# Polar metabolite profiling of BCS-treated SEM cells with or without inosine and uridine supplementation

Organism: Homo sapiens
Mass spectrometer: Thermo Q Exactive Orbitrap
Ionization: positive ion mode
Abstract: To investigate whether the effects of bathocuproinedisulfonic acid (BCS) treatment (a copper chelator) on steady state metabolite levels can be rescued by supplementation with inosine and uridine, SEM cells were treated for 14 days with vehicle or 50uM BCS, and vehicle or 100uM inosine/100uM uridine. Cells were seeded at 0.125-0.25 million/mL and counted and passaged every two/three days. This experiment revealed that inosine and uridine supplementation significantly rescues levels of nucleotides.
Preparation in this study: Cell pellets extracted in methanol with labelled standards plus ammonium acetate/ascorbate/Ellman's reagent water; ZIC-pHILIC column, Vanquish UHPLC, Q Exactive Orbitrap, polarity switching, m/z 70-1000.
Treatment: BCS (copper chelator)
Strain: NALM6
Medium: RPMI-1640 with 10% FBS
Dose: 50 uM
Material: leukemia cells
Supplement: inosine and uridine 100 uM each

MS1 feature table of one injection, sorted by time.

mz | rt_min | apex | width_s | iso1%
375.091 | 8.51 | 1.6e5 | 21 | -
184.085 | 8.53 | 7.2e5 | 26 | -
133.069 | 8.53 | 2.2e5 | 8 | -
238.045 | 8.55 | 6.2e5 | 10 | -
576.410 | 8.55 | 2.2e5 | 77 | -
186.052 | 8.57 | 6.8e5 | 19 | -
399.130 | 8.57 | 2.8e5 | 10 | -
198.053 | 8.59 | 8.3e5 | 13 | -
392.063 | 8.59 | 3.6e5 | 15 | -
114.055 | 8.59 | 3.4e5 | 28 | -
409.089 | 8.59 | 2.1e5 | 22 | -
170.096 | 8.59 | 1.8e5 | 8 | -
150.076 | 8.59 | 1.7e5 | 10 | -
220.081 | 8.61 | 6.1e5 | 17 | -
720.123 | 8.61 | 4.2e5 | 10 | -
148.042 | 8.61 | 3.3e5 | 9 | -
691.136 | 8.61 | 2.7e5 | 11 | -
123.092 | 8.61 | 1.2e5 | 10 | -
345.105 | 8.63 | 6.6e5 | 15 | -
184.057 | 8.63 | 4.2e5 | 17 | -
660.103 | 8.63 | 2.1e5 | 16 | -
263.002 | 8.63 | 1.3e5 | 6 | -
427.099 | 8.65 | 5.1e5 | 17 | -
630.082 | 8.65 | 5.0e5 | 11 | -
130.011 | 8.65 | 3.2e5 | 21 | -
148.073 | 8.65 | 3.1e5 | 11 | -
176.055 | 8.65 | 2.6e5 | 26 | -
298.096 | 8.67 | 4.9e5 | 21 | -
543.026 | 8.67 | 3.1e5 | 15 | -
430.037 | 8.67 | 2.6e5 | 13 | -
194.102 | 8.67 | 2.3e5 | 20 | -
177.033 | 8.67 | 2.2e5 | 21 | -
400.253 | 8.67 | 1.7e5 | 78 | -
309.078 | 8.69 | 4.9e5 | 15 | -
184.143 | 8.69 | 4.7e5 | 14 | -
272.999 | 8.69 | 3.4e5 | 13 | -
92.046 | 8.69 | 3.0e5 | 15 | -
504.767 | 8.69 | 2.9e5 | 13 | -
160.080 | 8.69 | 2.2e5 | 14 | -
340.988 | 8.69 | 2.2e5 | 15 | -
126.266 | 8.69 | 2.1e5 | 13 | -
302.063 | 8.69 | 1.5e5 | 11 | -
174.128 | 8.69 | 1.4e5 | 32 | -
184.138 | 8.71 | 6.5e5 | 42 | -
530.054 | 8.71 | 3.4e5 | 18 | -
136.039 | 8.71 | 3.1e5 | 67 | -
119.064 | 8.71 | 2.5e5 | 16 | -
442.037 | 8.71 | 2.5e5 | 40 | -
532.384 | 8.71 | 2.3e5 | 134 | -
163.075 | 8.71 | 1.6e5 | 9 | -
181.990 | 8.71 | 1.5e5 | 7 | -
363.187 | 8.71 | 1.1e5 | 5 | -
175.043 | 8.71 | 1.1e5 | 8 | -
184.004 | 8.72 | 5.0e5 | 14 | -
376.026 | 8.72 | 4.2e5 | 11 | -
677.080 | 8.72 | 4.1e5 | 11 | -
560.078 | 8.72 | 3.2e5 | 13 | -
214.071 | 8.72 | 3.2e5 | 28 | -
505.367 | 8.72 | 2.3e5 | 8 | -
113.071 | 8.72 | 1.8e5 | 16 | -
184.102 | 8.72 | 1.6e5 | 23 | -
505.100 | 8.74 | 8.2e5 | 13 | -
148.013 | 8.74 | 3.0e5 | 24 | -
198.149 | 8.74 | 2.0e5 | 13 | -
96.044 | 8.74 | 1.9e5 | 35 | -
71.073 | 8.74 | 1.9e5 | 18 | -
245.076 | 8.74 | 1.8e5 | 17 | -
164.091 | 8.74 | 1.6e5 | 14 | -
172.961 | 8.74 | 1.5e5 | 10 | -
298.034 | 8.76 | 6.5e5 | 14 | -
214.047 | 8.76 | 4.5e5 | 15 | -
310.112 | 8.76 | 4.2e5 | 17 | -
309.226 | 8.76 | 2.4e5 | 81 | -
184.090 | 8.76 | 2.4e5 | 21 | -
199.017 | 8.76 | 2.1e5 | 11 | -
649.093 | 8.76 | 2.1e5 | 15 | -
448.047 | 8.76 | 1.9e5 | 16 | -
179.064 | 8.76 | 1.7e5 | 11 | -
413.021 | 8.76 | 1.6e5 | 28 | -
368.081 | 8.76 | 1.5e5 | 11 | -
91.054 | 8.76 | 1.3e5 | 149 | -
371.022 | 8.76 | 1.2e5 | 10 | -
155.010 | 8.78 | 7.2e5 | 15 | -
248.052 | 8.78 | 6.9e5 | 11 | -
649.464 | 8.78 | 3.7e5 | 74 | -
196.060 | 8.78 | 3.2e5 | 21 | -
311.068 | 8.78 | 3.0e5 | 13 | -
321.077 | 8.78 | 2.7e5 | 17 | -
80.973 | 8.78 | 2.4e5 | 15 | -
438.378 | 8.78 | 2.0e5 | 52 | -
327.023 | 8.78 | 1.7e5 | 10 | -
90.091 | 8.78 | 1.7e5 | 7 | -
292.102 | 8.78 | 1.5e5 | 26 | -
80.049 | 8.78 | 1.3e5 | 13 | -
101.115 | 8.78 | 1.0e5 | 13 | -
357.038 | 8.80 | 6.9e5 | 17 | -
74.060 | 8.80 | 2.5e5 | 22 | -
210.977 | 8.80 | 1.8e5 | 15 | -
504.091 | 8.80 | 1.6e5 | 10 | -
200.164 | 8.80 | 1.6e5 | 10 | -
